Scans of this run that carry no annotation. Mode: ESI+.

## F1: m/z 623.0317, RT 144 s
{289.9317, 7%};{331.9443, 12%};{351.9498, 9%};{393.9631, 22%};{413.9710, 14%};{415.9662, 13%};{455.9822, 20%};{457.9793, 6%};{475.9893, 22%};{477.9852, 35%};{540.0039, 92%};{541.0074, 9%};{558.0154, 30%};{623.0320, 100%}

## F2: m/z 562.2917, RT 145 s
{124.0492, 3%};{187.0913, 6%};{222.1318, 7%};{248.1135, 9%};{266.1250, 100%};{267.1283, 15%};{512.2536, 5%};{530.2639, 17%};{531.2660, 4%};{532.2614, 6%}

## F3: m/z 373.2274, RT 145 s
{247.9136, 7%};{266.0823, 4%};{267.0842, 5%};{293.1678, 3%};{308.9831, 3%};{341.2000, 6%};{343.2139, 17%};{355.9471, 3%};{371.1528, 15%};{373.2261, 100%}

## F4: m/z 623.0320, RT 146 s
{289.9310, 6%};{331.9434, 13%};{351.9514, 9%};{393.9639, 21%};{413.9713, 13%};{415.9658, 13%};{455.9826, 19%};{457.9786, 6%};{475.9897, 21%};{477.9855, 37%};{540.0039, 91%};{541.0053, 10%};{558.0153, 30%};{623.0315, 100%}

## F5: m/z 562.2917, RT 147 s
{187.0911, 7%};{222.1326, 8%};{248.1137, 10%};{266.1248, 100%};{267.1291, 13%};{512.2513, 4%};{530.2638, 16%};{531.2654, 5%};{532.2646, 6%}

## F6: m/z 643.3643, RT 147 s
{114.0641, 43%};{142.0621, 100%};{192.0840, 17%};{196.1131, 18%};{208.1153, 51%};{209.1174, 9%};{211.1261, 25%};{220.0791, 11%};{255.1562, 21%};{321.2076, 34%};{324.2179, 56%};{325.2191, 16%};{402.2320, 13%};{515.3197, 19%}

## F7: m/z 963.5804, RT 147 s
{180.1177, 4%};{208.1154, 59%};{209.1187, 8%};{222.1322, 16%};{321.2070, 100%};{322.2094, 22%};{324.2184, 5%};{335.2229, 7%};{437.3062, 4%};{531.3517, 7%}

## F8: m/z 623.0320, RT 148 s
{289.9312, 6%};{331.9437, 11%};{351.9507, 8%};{393.9642, 23%};{413.9704, 12%};{415.9660, 13%};{455.9835, 18%};{457.9793, 6%};{475.9901, 21%};{477.9852, 38%};{540.0043, 98%};{541.0065, 11%};{558.0154, 29%};{623.0320, 100%}

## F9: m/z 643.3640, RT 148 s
{114.0636, 55%};{142.0620, 100%};{143.0636, 11%};{192.0837, 14%};{196.1149, 18%};{208.1148, 47%};{211.1270, 27%};{220.0792, 18%};{255.1544, 19%};{321.2061, 30%};{324.2187, 48%};{325.2209, 9%};{402.2296, 9%};{515.3200, 12%}

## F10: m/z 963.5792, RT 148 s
{180.1188, 4%};{208.1150, 61%};{209.1180, 7%};{222.1319, 35%};{223.1346, 5%};{321.2069, 100%};{322.2098, 18%};{324.2200, 5%};{335.2232, 6%};{386.2366, 4%};{437.3096, 5%};{480.2795, 6%};{531.3511, 6%};{644.4401, 3%}

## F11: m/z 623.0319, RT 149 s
{289.9307, 7%};{331.9436, 10%};{351.9508, 8%};{393.9640, 20%};{413.9704, 13%};{415.9669, 12%};{455.9822, 18%};{457.9785, 5%};{475.9896, 18%};{477.9850, 34%};{540.0040, 90%};{541.0070, 10%};{558.0144, 28%};{623.0312, 100%}

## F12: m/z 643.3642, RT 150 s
{114.0635, 46%};{142.0620, 100%};{192.0823, 10%};{195.1292, 10%};{196.1154, 15%};{208.1139, 41%};{211.1262, 18%};{220.0803, 20%};{255.1566, 27%};{321.2054, 26%};{324.2180, 45%};{325.2221, 10%};{402.2288, 11%};{515.3204, 10%}

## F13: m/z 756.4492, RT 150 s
{98.0310, 20%};{126.0290, 53%};{134.0716, 69%};{162.0694, 21%};{190.0670, 46%};{211.1264, 51%};{243.1334, 17%};{259.1302, 71%};{324.2173, 93%};{420.2210, 100%};{421.2256, 25%};{427.2526, 18%};{437.3062, 51%};{438.3090, 23%}

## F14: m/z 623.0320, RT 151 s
{289.9309, 7%};{331.9444, 11%};{351.9514, 8%};{393.9636, 20%};{413.9702, 13%};{415.9661, 12%};{455.9830, 18%};{457.9783, 5%};{475.9900, 19%};{477.9857, 33%};{540.0040, 89%};{541.0068, 9%};{558.0159, 28%};{623.0316, 100%}

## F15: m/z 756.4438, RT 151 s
{126.0283, 41%};{134.0717, 80%};{162.0689, 18%};{190.0669, 24%};{211.1282, 19%};{259.1292, 63%};{324.2186, 48%};{325.2216, 12%};{420.2225, 100%};{421.2263, 31%};{437.3071, 31%};{438.3088, 14%};{595.3464, 15%};{756.4351, 34%}

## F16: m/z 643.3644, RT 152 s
{114.0642, 57%};{142.0623, 100%};{154.1355, 12%};{196.1135, 33%};{208.1146, 52%};{211.1253, 33%};{220.0805, 26%};{222.1302, 10%};{255.1545, 26%};{321.2072, 36%};{324.2180, 77%};{325.2198, 19%};{402.2328, 11%};{515.3188, 24%}

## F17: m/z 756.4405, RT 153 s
{98.0302, 18%};{126.0290, 54%};{134.0714, 97%};{162.0698, 28%};{190.0672, 39%};{243.1335, 18%};{259.1292, 71%};{324.2170, 27%};{420.2219, 100%};{421.2254, 43%};{437.3075, 18%};{470.2947, 18%};{595.3453, 21%};{756.4343, 34%}

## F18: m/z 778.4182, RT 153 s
{398.1835, 1%};{409.2417, 1%};{421.2144, 1%};{501.2664, 1%};{501.7538, 1%};{546.2911, 2%};{656.3081, 1%};{657.3157, 1%};{661.3785, 1%};{689.3758, 5%};{690.3800, 1%};{707.3801, 2%};{708.3817, 1%};{778.4203, 100%}

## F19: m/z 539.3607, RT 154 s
{86.0645, 14%};{100.0830, 100%};{101.0864, 9%};{109.0727, 4%};{141.0431, 4%};{177.0690, 12%};{185.0885, 3%};{200.1467, 54%};{201.1485, 8%};{228.1473, 13%};{355.2506, 46%};{356.2523, 14%};{537.3409, 5%}

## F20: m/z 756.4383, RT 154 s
{98.0308, 16%};{126.0293, 46%};{134.0712, 100%};{162.0690, 15%};{190.0667, 37%};{231.1333, 12%};{259.1296, 63%};{260.1320, 11%};{324.2176, 17%};{420.2220, 90%};{421.2236, 31%};{427.2516, 15%};{595.3466, 14%};{756.4316, 32%}

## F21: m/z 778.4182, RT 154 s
{105.0390, 2%};{370.1660, 1%};{409.2376, 2%};{431.2299, 2%};{477.1767, 1%};{546.2902, 4%};{640.3124, 2%};{656.2994, 1%};{689.3752, 4%};{690.3671, 3%};{778.4185, 100%}

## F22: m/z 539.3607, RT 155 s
{86.0666, 14%};{100.0828, 100%};{177.0686, 5%};{178.0727, 3%};{200.1453, 71%};{201.1515, 13%};{228.1449, 14%};{355.2499, 54%};{356.2547, 13%};{537.2476, 4%}

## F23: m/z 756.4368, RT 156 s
{98.0309, 13%};{126.0293, 31%};{134.0712, 100%};{162.0689, 20%};{190.0659, 29%};{231.1320, 11%};{259.1303, 66%};{420.2220, 94%};{421.2244, 33%};{427.2562, 10%};{470.3028, 12%};{498.2979, 13%};{595.3475, 18%};{756.4384, 28%}

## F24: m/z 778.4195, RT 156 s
{324.2111, 2%};{431.2256, 2%};{437.3087, 2%};{689.3773, 5%};{690.3720, 3%};{707.3807, 2%};{750.4169, 2%};{778.4205, 100%}

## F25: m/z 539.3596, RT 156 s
{86.0647, 21%};{100.0836, 92%};{101.0886, 9%};{140.0435, 4%};{200.1465, 100%};{201.1472, 17%};{224.1469, 5%};{225.0237, 4%};{228.1432, 18%};{355.2515, 77%};{356.2562, 19%};{357.2526, 4%};{537.2328, 4%};{537.2923, 8%}

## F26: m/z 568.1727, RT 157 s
{450.2671, 4%};{566.1736, 80%};{568.1724, 100%}

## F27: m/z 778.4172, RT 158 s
{211.1220, 3%};{305.1805, 2%};{324.2158, 6%};{421.2300, 4%};{437.3000, 3%};{457.2580, 2%};{546.2992, 2%};{689.3605, 5%};{707.3696, 2%};{778.4172, 100%}

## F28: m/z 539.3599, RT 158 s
{86.0650, 34%};{100.0830, 100%};{101.0860, 10%};{131.0898, 7%};{200.1452, 86%};{201.1487, 14%};{224.1479, 6%};{228.1415, 22%};{245.0735, 5%};{355.2494, 65%};{356.2524, 14%};{527.1700, 5%};{537.1669, 7%};{537.2869, 5%}

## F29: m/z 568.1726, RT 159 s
{450.2668, 3%};{566.1736, 77%};{568.1714, 100%}

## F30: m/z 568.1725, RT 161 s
{450.2672, 2%};{566.1745, 76%};{568.1721, 100%}

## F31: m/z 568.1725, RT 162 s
{450.2715, 5%};{566.1739, 77%};{568.1725, 100%}

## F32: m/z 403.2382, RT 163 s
{115.9324, 5%};{119.0584, 3%};{133.9521, 3%};{135.0518, 4%};{143.0605, 3%};{164.9613, 9%};{373.2254, 12%};{401.1369, 5%};{401.2299, 4%};{403.2375, 100%}

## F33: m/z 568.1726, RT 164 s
{245.0806, 2%};{450.2681, 4%};{566.1735, 73%};{568.1720, 100%}

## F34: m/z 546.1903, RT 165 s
{86.0649, 100%};{87.0686, 7%};{131.0927, 35%};{135.0564, 4%};{187.9620, 6%};{189.9574, 6%};{386.0778, 9%};{388.0797, 6%};{416.0738, 6%};{493.9970, 5%};{527.1603, 5%};{529.1705, 7%};{530.1661, 7%};{543.2978, 4%}

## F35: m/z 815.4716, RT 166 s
{335.2347, 1%};{693.3643, 1%};{740.4357, 1%};{815.4719, 100%}

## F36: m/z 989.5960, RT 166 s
{196.1136, 7%};{222.1326, 72%};{223.1353, 7%};{321.2082, 9%};{324.2169, 10%};{335.2231, 100%};{336.2270, 23%};{531.3521, 21%};{545.3679, 9%};{614.3888, 23%};{615.3950, 7%};{644.4392, 23%};{645.4376, 8%};{835.5300, 8%}

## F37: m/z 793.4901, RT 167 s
{114.0277, 66%};{126.0286, 34%};{183.0934, 29%};{190.0669, 22%};{213.1418, 38%};{344.1879, 58%};{345.1907, 15%};{375.2565, 33%};{484.2767, 22%};{581.3328, 57%};{582.3357, 23%};{666.3838, 59%};{667.3906, 21%};{793.4876, 100%}

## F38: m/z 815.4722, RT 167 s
{597.3664, 1%};{693.3600, 1%};{740.4414, 1%};{815.4721, 100%}

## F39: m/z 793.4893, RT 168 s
{114.0274, 94%};{126.0285, 25%};{183.0928, 47%};{190.0665, 16%};{213.1425, 42%};{344.1876, 64%};{375.2585, 39%};{456.2782, 14%};{484.2827, 19%};{581.3326, 67%};{582.3359, 30%};{666.3859, 73%};{667.3911, 27%};{793.4893, 100%}

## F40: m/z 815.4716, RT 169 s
{222.1345, 1%};{441.2095, 1%};{677.3647, 1%};{693.3605, 1%};{740.4396, 1%};{815.4711, 100%}

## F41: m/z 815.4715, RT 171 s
{222.1331, 1%};{441.2045, 1%};{568.3095, 1%};{677.3771, 1%};{693.3622, 1%};{694.3598, 1%};{740.4335, 1%};{815.4712, 100%}

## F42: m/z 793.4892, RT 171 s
{100.0826, 24%};{114.0275, 98%};{126.0294, 36%};{183.0932, 44%};{190.0669, 21%};{213.1415, 53%};{344.1873, 77%};{375.2561, 42%};{484.2753, 24%};{581.3315, 79%};{582.3351, 35%};{666.3892, 67%};{667.3908, 28%};{793.4874, 100%}

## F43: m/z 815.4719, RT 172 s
{441.2042, 1%};{482.2950, 1%};{693.3619, 1%};{694.3669, 1%};{740.4341, 1%};{815.4710, 100%}

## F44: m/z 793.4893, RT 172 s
{100.0828, 26%};{114.0275, 100%};{126.0282, 38%};{183.0928, 34%};{190.0668, 26%};{213.1417, 49%};{344.1863, 76%};{345.1912, 22%};{375.2567, 40%};{581.3318, 87%};{582.3370, 28%};{666.3848, 62%};{667.3914, 34%};{793.4886, 93%}

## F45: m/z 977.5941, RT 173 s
{222.1319, 54%};{223.1353, 8%};{324.2188, 5%};{335.2230, 100%};{336.2259, 22%};{437.3072, 5%};{545.3679, 6%}

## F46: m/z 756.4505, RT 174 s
{98.0306, 4%};{126.0288, 14%};{142.0619, 9%};{195.1304, 4%};{196.1141, 10%};{211.1265, 36%};{212.1306, 6%};{274.1306, 7%};{324.2176, 100%};{325.2207, 18%};{437.3061, 66%};{438.3096, 21%};{628.4063, 14%};{629.4086, 6%}

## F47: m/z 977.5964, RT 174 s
{222.1320, 54%};{223.1354, 8%};{324.2178, 5%};{335.2231, 100%};{336.2261, 21%};{437.3069, 4%};{545.3676, 6%}

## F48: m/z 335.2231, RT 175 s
{67.0212, 6%};{95.0557, 22%};{109.0725, 20%};{114.0641, 3%};{194.1361, 24%};{222.1315, 100%};{223.1339, 12%}

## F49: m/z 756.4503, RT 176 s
{98.0304, 5%};{126.0291, 17%};{142.0622, 6%};{195.1300, 5%};{196.1144, 11%};{211.1266, 40%};{212.1295, 5%};{274.1300, 7%};{324.2174, 100%};{325.2200, 18%};{437.3064, 63%};{438.3093, 18%};{628.4066, 15%};{629.4100, 6%}

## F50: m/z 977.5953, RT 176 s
{222.1321, 58%};{223.1355, 8%};{324.2181, 5%};{335.2231, 100%};{336.2262, 21%};{437.3065, 4%};{545.3674, 5%}

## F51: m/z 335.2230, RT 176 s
{58.0322, 3%};{81.0374, 7%};{95.0555, 25%};{109.0735, 20%};{194.1347, 21%};{222.1313, 100%};{223.1360, 13%};{335.2185, 3%}

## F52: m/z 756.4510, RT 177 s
{86.0648, 5%};{126.0292, 20%};{142.0621, 9%};{195.1301, 5%};{196.1146, 12%};{211.1264, 44%};{212.1299, 6%};{274.1301, 6%};{324.2179, 100%};{325.2211, 19%};{437.3065, 62%};{438.3091, 19%};{628.4067, 13%};{629.4097, 6%}

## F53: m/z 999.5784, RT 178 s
{335.2243, 1%};{508.2695, 2%};{508.7687, 1%};{999.5775, 100%}

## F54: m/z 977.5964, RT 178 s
{222.1321, 57%};{223.1355, 8%};{324.2175, 5%};{335.2231, 100%};{336.2263, 21%};{437.3072, 4%};{545.3678, 5%}

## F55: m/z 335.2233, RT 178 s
{93.0394, 4%};{95.0554, 18%};{96.0583, 4%};{109.0734, 13%};{133.0732, 4%};{194.1350, 16%};{222.1311, 100%};{223.1339, 12%};{256.2477, 5%}

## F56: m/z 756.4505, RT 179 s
{98.0305, 5%};{126.0290, 17%};{142.0612, 7%};{196.1148, 10%};{211.1267, 40%};{212.1302, 7%};{274.1307, 7%};{282.2310, 5%};{324.2178, 100%};{325.2206, 20%};{437.3069, 61%};{438.3099, 18%};{628.4077, 14%};{629.4078, 7%}

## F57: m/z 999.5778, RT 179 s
{222.1325, 1%};{335.2214, 4%};{371.2187, 1%};{508.2682, 1%};{508.7721, 1%};{999.5771, 100%}

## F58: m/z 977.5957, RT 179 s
{222.1321, 53%};{223.1351, 9%};{324.2178, 5%};{335.2231, 100%};{336.2261, 21%};{437.3062, 5%};{545.3684, 6%}

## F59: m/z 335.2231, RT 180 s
{67.0223, 4%};{95.0554, 27%};{109.0727, 16%};{137.0717, 3%};{194.1345, 20%};{222.1319, 100%};{223.1376, 11%};{255.1926, 6%};{256.2506, 5%};{333.2255, 6%}

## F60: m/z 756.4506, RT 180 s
{86.0654, 5%};{98.0306, 5%};{126.0291, 23%};{142.0626, 9%};{195.1301, 5%};{196.1140, 16%};{211.1264, 45%};{274.1303, 7%};{282.2298, 4%};{324.2174, 100%};{325.2211, 22%};{437.3076, 61%};{438.3098, 17%};{628.4070, 11%}

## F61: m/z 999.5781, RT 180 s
{222.1318, 17%};{223.1351, 1%};{324.2193, 1%};{335.2232, 36%};{336.2268, 5%};{437.3057, 2%};{508.2647, 2%};{508.7703, 1%};{545.3646, 3%};{658.4536, 2%};{999.5778, 100%}

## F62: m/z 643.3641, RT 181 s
{114.0637, 48%};{142.0619, 100%};{192.0844, 6%};{195.1296, 7%};{196.1145, 8%};{211.1259, 22%};{220.0795, 18%};{255.1539, 19%};{274.1288, 6%};{305.1759, 5%};{324.2176, 44%};{325.2213, 10%};{402.2313, 8%};{515.3187, 13%}

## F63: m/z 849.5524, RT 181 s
{194.1353, 3%};{222.1317, 60%};{223.1352, 8%};{274.1307, 6%};{335.2231, 100%};{336.2258, 21%}

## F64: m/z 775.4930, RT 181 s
{304.2121, 3%};{319.2225, 3%};{329.1995, 2%};{375.2533, 10%};{384.2390, 2%};{388.2478, 2%};{414.2568, 3%};{415.2648, 2%};{428.2714, 3%};{508.2639, 2%};{668.4775, 3%};{733.4544, 3%};{772.5030, 2%};{775.4940, 100%}

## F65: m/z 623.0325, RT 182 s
{289.9305, 6%};{331.9431, 9%};{351.9523, 8%};{393.9637, 20%};{413.9704, 12%};{415.9652, 13%};{455.9824, 17%};{457.9792, 6%};{475.9896, 20%};{477.9849, 33%};{540.0037, 91%};{541.0059, 9%};{558.0150, 29%};{623.0317, 100%}

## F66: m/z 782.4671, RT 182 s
{126.0288, 11%};{142.0624, 6%};{195.1298, 4%};{196.1140, 12%};{211.1260, 32%};{212.1299, 4%};{274.1313, 8%};{324.2180, 100%};{325.2213, 23%};{437.3063, 86%};{438.3106, 25%};{439.3117, 3%};{628.4071, 29%};{629.4100, 12%}

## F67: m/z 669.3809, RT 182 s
{114.0640, 39%};{142.0620, 100%};{192.0825, 17%};{195.1294, 8%};{196.1143, 18%};{211.1266, 32%};{220.0796, 35%};{255.1557, 24%};{305.1731, 9%};{324.2176, 88%};{325.2212, 18%};{402.2317, 24%};{515.3195, 47%};{516.3217, 17%}

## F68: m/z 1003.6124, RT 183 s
{222.1320, 46%};{223.1354, 6%};{324.2168, 3%};{335.2230, 100%};{336.2262, 21%};{437.3074, 4%};{545.3679, 6%};{658.4536, 4%}

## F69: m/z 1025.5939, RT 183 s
{521.2762, 3%};{521.7766, 2%};{522.2780, 1%};{1023.5955, 2%};{1025.5930, 100%}

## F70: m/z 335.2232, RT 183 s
{67.0194, 5%};{95.0556, 21%};{109.0729, 20%};{194.1349, 21%};{222.1320, 100%};{223.1340, 10%}

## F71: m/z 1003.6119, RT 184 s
{222.1321, 45%};{223.1356, 6%};{324.2177, 4%};{335.2231, 100%};{336.2262, 21%};{437.3068, 4%};{545.3678, 7%};{658.4547, 4%}

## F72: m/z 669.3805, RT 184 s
{114.0638, 43%};{142.0621, 100%};{192.0828, 17%};{196.1145, 16%};{211.1263, 28%};{220.0797, 31%};{255.1559, 25%};{274.1306, 8%};{305.1744, 8%};{324.2179, 86%};{325.2215, 17%};{402.2314, 22%};{515.3196, 46%};{516.3234, 14%}

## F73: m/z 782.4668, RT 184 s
{126.0290, 13%};{142.0621, 8%};{195.1295, 4%};{196.1143, 12%};{211.1263, 34%};{212.1290, 4%};{274.1310, 10%};{324.2177, 100%};{325.2211, 21%};{437.3065, 82%};{438.3095, 22%};{439.3130, 3%};{628.4069, 26%};{629.4099, 11%}

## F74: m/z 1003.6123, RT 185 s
{222.1321, 50%};{223.1351, 7%};{324.2179, 3%};{335.2232, 100%};{336.2262, 21%};{437.3064, 4%};{545.3677, 6%};{658.4554, 4%}

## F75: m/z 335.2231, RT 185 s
{95.0554, 22%};{109.0729, 20%};{194.1345, 24%};{222.1320, 100%};{223.1363, 9%}

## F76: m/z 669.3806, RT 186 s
{114.0639, 39%};{142.0621, 100%};{143.0652, 8%};{192.0825, 18%};{195.1299, 8%};{196.1140, 15%};{211.1263, 26%};{220.0796, 34%};{255.1557, 24%};{324.2178, 81%};{325.2208, 18%};{402.2320, 20%};{515.3199, 40%};{516.3218, 14%}

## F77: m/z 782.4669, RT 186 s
{126.0290, 14%};{142.0618, 8%};{195.1298, 4%};{196.1143, 12%};{211.1266, 36%};{212.1294, 5%};{274.1310, 10%};{324.2179, 100%};{325.2208, 20%};{437.3066, 82%};{438.3095, 23%};{439.3140, 4%};{628.4067, 27%};{629.4108, 11%}

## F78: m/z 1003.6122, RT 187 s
{222.1320, 51%};{223.1355, 7%};{324.2176, 4%};{335.2231, 100%};{336.2263, 21%};{437.3066, 4%};{545.3676, 6%};{658.4534, 4%}

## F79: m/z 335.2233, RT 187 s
{67.0198, 5%};{81.0375, 3%};{95.0558, 21%};{109.0734, 23%};{137.0720, 3%};{194.1347, 24%};{222.1320, 100%};{223.1353, 9%}

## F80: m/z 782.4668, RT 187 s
{126.0287, 14%};{142.0620, 7%};{195.1306, 4%};{196.1143, 12%};{211.1264, 34%};{212.1294, 4%};{274.1302, 10%};{324.2175, 100%};{325.2208, 20%};{437.3069, 81%};{438.3097, 21%};{439.3112, 4%};{628.4073, 24%};{629.4099, 11%}

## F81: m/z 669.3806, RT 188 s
{114.0640, 44%};{142.0620, 100%};{143.0655, 9%};{192.0823, 18%};{195.1305, 9%};{196.1145, 17%};{211.1267, 28%};{220.0798, 32%};{255.1561, 25%};{324.2176, 84%};{325.2206, 15%};{402.2318, 23%};{515.3195, 41%};{516.3234, 13%}

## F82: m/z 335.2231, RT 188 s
{67.0198, 4%};{81.0378, 3%};{95.0557, 28%};{109.0731, 25%};{194.1353, 18%};{195.1370, 4%};{222.1319, 100%};{223.1352, 11%}

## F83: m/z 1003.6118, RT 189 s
{222.1321, 48%};{223.1355, 7%};{324.2182, 3%};{335.2233, 100%};{336.2265, 21%};{437.3077, 4%};{545.3682, 6%};{658.4545, 4%}

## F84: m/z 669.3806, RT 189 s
{114.0640, 47%};{142.0620, 100%};{143.0651, 8%};{192.0823, 17%};{195.1297, 9%};{196.1140, 16%};{211.1264, 30%};{220.0800, 33%};{255.1560, 26%};{324.2178, 86%};{325.2205, 18%};{402.2323, 23%};{515.3205, 44%};{516.3228, 15%}

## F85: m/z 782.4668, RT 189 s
{98.0302, 4%};{126.0289, 13%};{142.0622, 8%};{195.1301, 4%};{196.1142, 13%};{211.1265, 36%};{212.1294, 4%};{274.1306, 9%};{324.2179, 100%};{325.2210, 20%};{437.3069, 79%};{438.3101, 22%};{628.4072, 25%};{629.4090, 11%}

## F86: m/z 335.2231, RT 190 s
{67.0197, 9%};{95.0560, 32%};{107.0568, 3%};{109.0734, 29%};{194.1348, 27%};{195.1405, 3%};{222.1317, 100%};{223.1368, 11%};{255.1979, 3%};{273.2095, 3%}

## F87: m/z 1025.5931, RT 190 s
{521.2751, 1%};{1023.5978, 1%};{1025.5931, 100%}

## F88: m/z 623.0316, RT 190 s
{289.9318, 6%};{331.9440, 8%};{351.9510, 7%};{393.9635, 18%};{413.9710, 12%};{415.9659, 10%};{455.9830, 16%};{457.9780, 5%};{475.9893, 18%};{477.9859, 32%};{540.0040, 80%};{541.0067, 9%};{558.0146, 25%};{623.0314, 100%}

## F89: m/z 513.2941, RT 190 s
{121.0389, 7%};{186.0700, 10%};{194.1328, 5%};{222.1323, 84%};{223.1364, 11%};{335.2235, 100%};{336.2255, 23%};{340.7111, 14%};{341.2185, 9%};{368.1313, 10%};{369.1346, 4%};{437.3061, 5%};{510.2661, 15%};{511.2631, 7%}

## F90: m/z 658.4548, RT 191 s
{173.1112, 8%};{194.1349, 6%};{222.1325, 100%};{223.1356, 17%};{266.1262, 8%};{335.2231, 78%};{336.2248, 23%}

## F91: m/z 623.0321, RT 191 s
{289.9309, 7%};{331.9440, 10%};{351.9507, 8%};{393.9640, 21%};{413.9706, 14%};{415.9665, 14%};{455.9828, 18%};{457.9799, 5%};{475.9901, 21%};{477.9851, 35%};{540.0039, 90%};{541.0057, 10%};{558.0157, 30%};{623.0317, 100%}

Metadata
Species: Moorena bouillonii
Acquired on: impact HD
Study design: Crude extracts of field-collected -cultured Moorena bouillonii and related Lyngbya cyanobacteria from many tropical sites were profiled by LC-MS/MS for molecular networking. Samples include QC and analysis blanks; sites include shrimp-associated and non-associated collections.
Material: cyanobacterial biomass
Setting: Guam
Latitude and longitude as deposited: 13.65 N, 144.85 E
Extract: dichloromethane-methanol (2:1)
Shrimp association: nonshrimp
Dataset: Moorena bouillonii extracts
Repository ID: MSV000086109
